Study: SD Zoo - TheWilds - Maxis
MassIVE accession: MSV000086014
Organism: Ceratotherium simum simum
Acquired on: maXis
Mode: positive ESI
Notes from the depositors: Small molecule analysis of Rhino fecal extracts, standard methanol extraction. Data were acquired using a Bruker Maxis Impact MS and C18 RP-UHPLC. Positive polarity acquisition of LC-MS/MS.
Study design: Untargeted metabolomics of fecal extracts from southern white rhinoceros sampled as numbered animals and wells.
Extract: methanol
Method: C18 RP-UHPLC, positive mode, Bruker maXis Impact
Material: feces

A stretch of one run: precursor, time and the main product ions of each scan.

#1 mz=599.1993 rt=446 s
599.199  85
586.167  3
575.204  21
574.205  27
574.159  8
573.201  69
572.207  43
572.165  19
571.204  100
570.161  38
557.188  3
556.189  7
554.196  3
553.195  7
542.174  4
503.181  5
502.178  7
501.180  16
500.186  14
499.183  32
498.179  9
497.170  9
497.134  8
487.150  4
486.159  8
485.160  4
484.162  8
483.154  3
473.143  8
472.146  14
471.141  13
470.144  19
469.135  10
295.156  3
181.085  3
137.059  4

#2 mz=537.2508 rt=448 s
537.248  100
535.375  3
535.254  2
523.226  1
522.216  2
520.245  2
519.232  2
509.253  4
508.208  3
491.246  3
481.255  2
477.240  2
475.248  2
465.228  7
464.223  28
463.215  2
449.200  3
441.228  2
440.223  3
421.242  2
408.234  3
351.178  3
340.319  2
311.160  2
279.160  3
265.150  2
251.122  3
237.108  2
235.095  1
223.095  1
209.079  2
195.100  3
193.083  2
123.040  2

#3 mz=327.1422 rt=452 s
325.157  23
303.191  12
237.111  15
189.164  14
186.222  100
184.209  17
177.094  13
155.068  13
139.077  12
121.105  16
121.064  22
95.087  12
77.008  20

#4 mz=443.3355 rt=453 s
443.335  100
303.178  3
255.125  4
251.127  4
237.109  18
235.130  4
211.095  3
197.080  6
195.098  4
193.086  5
181.084  4
164.078  3
139.075  4
123.118  3
123.043  12
119.088  5

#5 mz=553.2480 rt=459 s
551.266  100
525.249  3
523.274  5
509.257  4
479.240  6
478.238  14
422.254  2

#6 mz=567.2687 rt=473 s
565.280  100
540.266  4
539.267  8
538.259  3
537.295  3
535.274  4
535.231  2
533.248  4
525.239  4
524.240  9
524.199  3
523.264  9
522.268  8
521.233  2
519.246  2
510.227  5
508.248  3
507.237  5
495.278  3
461.228  2
449.234  3
331.182  2
323.150  3
313.164  2
297.140  2
296.117  2
295.151  4
291.124  2
251.123  4
251.088  3
237.110  5
235.129  3
221.120  3
193.084  2
165.093  3
158.962  2

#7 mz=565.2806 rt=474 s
565.281  100
563.430  3
563.293  3
540.266  4
539.262  8
535.269  5
534.274  3
524.241  12
523.272  10
522.265  6
510.230  5
509.225  3
507.228  5
495.288  3
493.299  4
433.262  3
279.123  3
239.090  3
223.096  7
211.094  6
195.100  3
179.072  4
123.081  7

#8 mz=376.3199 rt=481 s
376.319  100
209.082  5
203.101  6
122.070  6
121.066  11

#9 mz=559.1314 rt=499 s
559.132  100
557.427  3
557.287  8
427.232  4
399.201  4
369.187  5
345.238  4
311.147  9
309.169  8
301.216  7
301.187  4
295.150  8
293.169  4
293.138  4
285.010  4
267.115  5
255.119  7
251.127  6
238.117  4
237.111  14
223.096  9
221.116  5
217.087  4
211.096  7
197.079  10
195.098  5
193.083  9
181.083  11
173.017  4
165.089  4
123.043  14
121.063  5
97.066  4

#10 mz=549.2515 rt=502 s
549.250  100
547.394  7
547.350  6
523.276  6
521.252  7
503.248  7
477.261  8
463.248  5
271.118  4
251.128  9
249.109  5
237.105  5
211.091  6
209.079  11
201.091  4
197.076  9
192.074  4
181.086  6
179.066  8
149.058  4
137.133  4
137.058  7
123.044  8
109.067  5
99.044  4

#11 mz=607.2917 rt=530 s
607.290  100
605.471  2
605.375  2
549.273  3
548.273  8
547.269  23
505.268  2
460.232  2
421.198  2
367.178  2
363.210  2
337.168  3
336.930  2
323.146  5
311.143  3
309.173  2
309.130  3
295.154  3
277.105  2
253.106  2
237.112  5
233.108  2
221.115  2
210.127  2
209.080  4
200.948  2
195.101  2
193.087  3
181.084  3
179.109  2
179.070  2
137.059  5
123.042  2

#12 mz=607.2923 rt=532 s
607.293  100
605.412  9
548.280  16
547.362  5
547.272  36
361.239  4
359.031  6
356.079  5
355.066  6
329.158  4
325.163  5
323.147  8
321.134  5
313.160  5
311.182  5
311.148  9
295.156  7
293.137  5
277.140  8
276.161  4
267.117  5
263.166  5
237.116  6
235.133  8
221.152  5
221.120  9
211.097  7
209.081  8
200.952  7
197.078  5
195.100  7
181.084  11
179.104  5
179.071  7
164.079  5
123.041  11

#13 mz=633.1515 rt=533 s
633.150  100
631.489  3
631.338  3
370.190  2
357.065  2
356.067  2
343.179  3
329.248  2
329.156  4
327.181  3
325.165  3
313.164  2
311.149  4
307.156  2
299.067  3
295.153  5
293.151  3
255.122  5
251.130  4
249.114  2
237.110  5
223.126  3
211.092  3
209.083  2
197.080  5
195.102  4
193.084  4
191.031  3
181.089  5
179.070  2
177.087  3
158.966  3
153.053  3
137.058  3
123.083  3
123.043  6

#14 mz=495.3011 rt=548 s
495.301  100
493.274  3
435.233  2
409.228  3
407.205  3
379.171  3
369.193  2
353.194  2
325.156  2
323.144  4
311.144  4
309.167  4
295.148  4
291.121  4
279.118  3
251.125  6
251.091  3
249.113  3
237.108  10
235.132  5
235.096  4
223.096  3
221.082  3
209.079  5
207.097  3
205.083  4
197.079  5
195.101  5
193.085  8
182.087  3
181.083  6
179.068  5
165.052  4
137.058  5
123.043  11
121.064  3

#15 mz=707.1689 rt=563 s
707.168  100
705.454  2
705.374  4
704.483  2
437.211  2
395.201  2
385.181  3
381.184  2
369.192  3
365.149  2
357.066  5
355.070  3
351.176  2
349.159  2
335.188  2
329.155  3
325.168  2
311.185  2
311.151  7
299.064  4
296.156  2
295.151  3
293.131  3
291.155  2
281.134  2
255.118  4
253.142  2
237.110  5
235.090  2
224.058  2
223.098  2
211.096  5
197.081  4
195.096  3
184.890  4
123.042  7

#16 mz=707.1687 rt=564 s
707.170  100
705.526  4
705.378  13
465.241  5
385.182  7
377.165  4
369.224  4
369.186  5
365.208  4
351.177  7
341.158  5
329.155  8
323.141  7
321.135  5
311.151  6
286.009  4
283.116  6
271.117  6
255.119  6
251.125  5
237.108  20
226.952  6
223.137  4
223.097  6
216.924  6
211.094  7
209.082  11
200.955  6
197.081  5
195.099  8
193.086  6
181.081  6
179.068  6
139.074  5
137.058  16
123.041  8

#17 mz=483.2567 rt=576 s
483.254  30
481.249  19
423.242  12
353.192  11
351.180  12
349.201  10
311.146  10
309.172  15
309.133  11
295.153  39
293.140  17
267.119  13
265.105  11
251.126  16
251.089  10
249.110  10
238.117  19
237.111  100
235.132  32
235.094  11
223.097  23
221.117  11
209.108  10
209.080  21
197.077  18
195.102  29
193.082  19
184.892  10
181.084  34
179.103  13
179.069  21
177.091  17
163.075  10
137.059  20
123.042  54
121.065  11

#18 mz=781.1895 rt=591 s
781.186  100
779.420  4
453.210  4
443.223  3
425.216  6
409.226  4
385.185  9
384.195  4
369.181  4
367.206  4
367.175  5
365.193  5
355.139  4
353.194  4
351.171  7
337.165  5
329.160  4
323.150  5
311.152  5
295.153  10
283.120  7
277.142  4
269.140  4
251.124  4
237.111  8
226.954  6
216.924  5
209.077  4
207.099  5
200.953  6
197.077  7
195.100  4
193.083  6
181.082  7
137.058  11
123.043  13

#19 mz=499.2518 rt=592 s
499.254  14
497.272  29
369.190  23
367.179  15
325.160  13
311.147  32
309.169  25
307.155  15
295.152  54
293.171  22
279.121  14
269.135  14
255.116  14
253.105  14
252.128  13
251.125  30
249.149  13
239.088  15
237.111  100
235.132  36
223.094  21
209.078  22
197.078  22
195.097  47
193.083  36
183.065  16
181.084  42
179.105  34
179.069  46
177.089  17
165.051  16
163.075  12
151.073  13
137.058  35
123.042  89
121.061  18

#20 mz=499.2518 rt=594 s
499.253  21
497.255  20
369.183  27
367.177  16
351.184  16
326.163  13
309.167  20
296.156  14
295.153  49
293.136  14
279.121  15
267.121  27
255.122  17
253.108  16
251.129  25
251.089  14
238.115  17
237.111  100
235.131  34
223.096  31
211.095  17
209.078  29
197.079  24
195.099  55
193.086  29
181.084  50
179.069  43
177.087  21
163.075  17
158.964  17
151.074  15
139.074  14
138.067  18
137.059  44
123.044  71
121.061  21

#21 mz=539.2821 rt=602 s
539.283  33
537.301  36
537.268  28
463.231  11
419.243  12
367.175  16
353.197  24
352.178  12
351.179  38
311.146  23
309.168  17
297.132  11
295.151  37
293.173  13
293.135  13
283.118  12
282.284  23
279.159  12
278.147  12
265.141  12
255.125  14
253.105  14
251.125  36
251.092  13
237.110  100
235.130  27
223.095  21
209.080  24
197.079  21
195.099  45
193.084  26
181.083  60
179.105  28
179.070  30
137.058  32
123.043  61

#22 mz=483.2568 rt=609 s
483.256  24
481.272  24
481.243  24
423.199  10
353.193  15
351.183  20
323.151  9
311.145  9
309.168  10
309.132  11
295.153  60
293.176  10
293.137  17
279.121  9
277.142  18
265.102  9
253.106  14
251.124  16
238.115  13
237.111  100
235.132  24
223.095  23
209.079  24
197.079  16
195.100  36
193.085  29
181.085  45
179.105  12
179.068  25
177.087  16
165.053  10
164.083  13
163.074  17
151.073  11
124.047  9
123.042  61

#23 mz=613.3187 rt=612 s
613.327  36
611.305  25
367.174  13
353.151  13
351.178  17
341.151  13
339.145  15
329.156  14
325.162  15
323.147  37
313.158  17
311.146  41
309.166  23
296.155  14
295.154  65
295.119  15
293.135  20
279.155  21
265.104  15
255.124  22
251.127  41
237.110  100
235.131  16
223.093  13
221.115  13
209.080  36
197.081  42
195.099  32
193.084  28
181.084  38
179.106  14
179.070  26
163.075  13
158.964  15
137.059  40
123.042  53

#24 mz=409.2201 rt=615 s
409.219  65
407.240  21
407.200  28
352.182  10
351.178  45
349.197  17
349.165  13
335.187  14
295.152  29
293.171  14
293.138  15
291.162  14
291.135  8
279.159  10
279.123  9
277.142  20
253.147  10
251.126  11
239.089  12
238.117  16
237.111  100
235.130  12
223.094  31
221.116  20
209.080  12
195.100  26
193.083  20
181.084  19
179.106  27
179.068  69
177.091  13
165.090  9
165.053  10
153.053  12
137.059  16
123.043  20

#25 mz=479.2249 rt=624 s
477.318  11
477.271  15
477.246  13
423.236  12
421.195  11
391.215  10
365.196  10
351.178  22
335.177  11
323.143  12
311.144  11
309.169  17
309.132  15
307.153  14
295.154  28
293.174  11
293.135  24
291.124  11
277.143  18
251.127  26
237.109  100
235.130  17
223.096  15
221.115  14
209.081  20
205.045  15
197.076  15
195.101  42
193.085  32
181.084  36
179.068  23
177.091  18
137.058  22
132.989  13
123.043  61
121.063  10

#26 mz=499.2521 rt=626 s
499.256  21
497.273  20
369.183  16
367.176  13
351.178  12
325.163  16
311.147  20
309.167  29
295.149  38
293.174  19
267.123  19
255.121  15
253.142  22
253.104  17
251.125  39
239.124  15
239.090  17
237.111  100
235.131  39
223.094  26
209.081  33
207.099  15
197.080  38
195.100  32
193.084  22
181.083  58
179.105  17
179.069  34
177.092  19
165.052  14
163.075  18
158.964  29
151.074  14
137.058  31
123.042  90
121.063  13

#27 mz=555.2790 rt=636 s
555.274  31
553.294  20
553.265  18
552.356  14
425.215  14
365.194  20
325.161  14
323.150  18
311.148  48
309.169  23
307.152  18
295.153  62
293.139  27
283.115  14
267.122  19
255.120  15
253.138  21
253.103  19
251.127  34
238.115  21
237.111  100
235.131  23
223.093  14
211.094  25
209.078  27
197.079  25
195.100  56
193.084  44
181.084  53
179.068  25
177.088  22
163.075  16
137.057  39
123.043  63
121.064  15
90.978  17

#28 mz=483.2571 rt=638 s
483.258  27
481.266  30
353.196  18
351.177  21
349.169  11
325.164  13
323.148  11
311.184  12
309.168  16
307.154  12
296.158  20
295.152  65
293.135  19
281.134  11
279.158  13
251.128  28
238.112  15
237.110  100
235.133  25
223.094  23
221.115  11
209.115  15
209.080  23
197.080  24
195.101  61
193.084  35
183.063  13
181.084  60
179.104  13
179.069  43
177.089  18
163.073  18
158.966  13
137.058  32
123.042  57
121.064  17

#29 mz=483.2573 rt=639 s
483.256  31
481.280  18
481.244  23
353.195  23
351.176  20
311.184  15
311.149  11
295.151  67
293.137  21
291.156  13
283.116  11
279.156  14
267.120  18
255.123  13
253.140  15
253.105  11
251.128  21
251.087  10
238.115  18
237.111  100
235.130  21
235.097  10
223.097  31
209.116  12
209.084  23
205.083  10
197.078  17
195.101  65
193.085  32
181.084  33
179.105  15
179.069  42
177.089  12
137.057  21
123.043  65
121.064  14

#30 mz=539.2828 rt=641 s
539.286  21
537.300  21
537.264  21
409.220  14
353.193  25
351.178  29
311.148  14
309.171  16
307.152  14
296.153  13
295.153  58
293.136  25
282.283  14
279.159  13
279.122  12
277.137  23
267.122  19
253.105  17
251.126  32
239.088  14
237.111  86
235.130  31
223.096  22
221.114  18
209.078  29
200.952  21
197.079  34
195.100  51
193.084  37
181.085  51
179.106  12
179.069  18
177.090  16
163.074  15
137.060  15
123.043  100

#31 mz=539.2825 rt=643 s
539.290  26
537.314  15
537.266  31
409.218  16
351.183  18
323.152  17
311.148  27
309.167  18
295.153  69
293.139  21
282.285  24
279.156  14
277.141  15
267.120  22
253.143  14
253.105  17
251.125  27
249.111  15
238.113  15
237.111  100
235.129  38
223.094  15
221.116  13
209.081  14
207.099  17
200.952  24
197.080  16
195.101  50
193.084  31
181.083  42
179.105  21
179.069  26
177.089  20
165.055  14
137.058  24
123.042  67

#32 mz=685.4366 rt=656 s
685.437  100
683.433  1
385.186  3
383.169  1
381.189  2
369.190  3
367.172  2
353.196  2
353.169  1
341.160  2
329.160  3
325.166  3
323.150  3
311.176  2
311.148  3
307.158  1
295.151  2
293.136  1
267.115  1
253.109  2
251.130  2
239.086  1
237.112  4
226.953  2
223.094  2
216.926  1
211.098  2
209.077  2
197.079  2
195.100  4
193.084  2
181.085  3
179.068  2
158.963  2
137.058  4
123.042  5

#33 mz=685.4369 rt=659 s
685.437  100
683.423  1
683.357  1
441.215  1
399.203  1
385.184  1
383.206  1
381.189  1
369.188  1
367.170  1
351.180  1
339.146  1
329.155  1
325.162  2
323.146  1
311.143  1
309.134  1
295.149  2
267.124  1
265.105  1
253.107  1
251.128  1
239.090  1
237.112  2
226.952  1
223.097  1
209.082  2
197.081  1
195.102  1
193.086  1
181.084  2
179.069  1
158.964  1
137.058  1
123.043  4
90.978  1

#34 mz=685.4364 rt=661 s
685.437  100
683.439  1
683.404  1
683.339  1
385.185  2
381.186  2
369.188  3
367.171  1
351.179  1
341.152  2
329.163  1
325.162  1
323.146  1
311.149  3
295.153  3
279.127  1
267.121  1
255.121  1
251.127  1
239.091  1
237.111  4
226.952  2
223.096  2
221.117  1
216.922  2
209.078  3
197.080  2
195.101  3
193.086  1
183.062  1
181.084  2
179.070  2
158.964  2
137.059  2
124.048  1
123.043  3

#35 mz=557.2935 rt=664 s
557.295  39
555.289  39
425.216  22
351.213  24
351.176  30
325.164  30
313.163  26
311.147  49
309.169  31
309.131  30
295.154  88
293.172  22
267.120  26
255.122  54
253.140  32
251.125  27
249.110  21
237.111  98
226.953  39
221.114  29
216.923  27
211.096  33
209.117  29
209.083  35
197.078  59
195.100  80
193.085  42
181.084  91
179.066  43
165.052  22
158.964  36
151.075  22
137.059  36
123.043  100
121.066  23
90.978  21

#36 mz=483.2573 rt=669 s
483.256  23
481.275  23
481.247  21
353.194  18
351.177  19
311.148  12
309.170  13
295.152  67
293.176  17
291.158  16
279.157  14
277.140  13
267.121  12
255.123  16
253.106  13
251.126  26
251.089  12
239.090  12
238.115  20
237.110  100
235.133  38
223.095  28
221.116  18
211.095  14
209.116  17
209.079  24
197.079  14
195.101  46
193.086  28
181.085  57
179.067  42
163.074  13
137.057  19
124.048  12
123.042  72
121.064  16

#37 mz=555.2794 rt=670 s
555.285  21
553.299  22
369.189  17
367.171  15
353.195  16
325.167  20
311.149  36
309.170  16
309.131  15
307.154  17
295.153  43
293.138  32
283.115  17
279.120  20
269.136  15
267.119  20
253.140  26
251.125  37
237.109  93
235.129  24
226.952  38
223.094  20
221.114  21
216.924  18
209.080  28
197.079  38
195.099  58
193.085  42
181.084  34
179.068  42
177.091  24
163.074  14
158.966  17
137.058  34
123.043  100
121.063  19

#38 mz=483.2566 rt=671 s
483.256  52
481.273  24
481.247  28
423.230  16
353.195  33
311.147  23
309.169  26
296.157  17
295.153  77
293.171  21
293.137  30
279.159  15
279.121  16
277.140  20
267.124  20
265.105  15
255.119  16
253.105  21
251.126  31
237.112  100
235.131  33
223.094  46
221.117  17
219.099  14
209.115  24
209.080  19
197.081  31
195.100  50
193.084  33
181.083  66
179.067  33
177.088  28
163.075  21
137.059  31
123.043  90
121.065  14

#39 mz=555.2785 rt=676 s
555.279  40
553.263  37
367.210  21
367.171  22
365.193  22
351.175  21
325.164  30
311.146  46
309.166  37
307.151  32
295.152  75
293.140  25
277.141  19
267.119  26
255.122  19
253.141  19
253.105  33
251.125  43
237.111  100
235.128  40
226.950  39
223.096  32
216.924  27
211.095  20
209.079  36
197.079  44
195.099  67
193.084  45
181.084  91
179.107  23
179.068  44
177.092  21
158.964  38
137.058  42
123.043  88
90.978  19

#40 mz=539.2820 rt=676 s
539.283  8
537.295  7
537.263  8
409.216  5
353.192  7
351.181  6
337.161  4
311.147  7
309.169  7
307.150  4
299.307  20
295.152  22
293.135  8
291.162  4
283.282  23
282.280  100
281.296  15
279.156  5
279.120  4
277.142  4
267.120  6
251.126  8
237.112  23
235.130  9
223.096  11
209.081  6
197.077  6
195.098  9
193.085  6
181.084  19
179.069  10
177.089  7
163.075  5
158.966  4
137.059  11
123.043  20
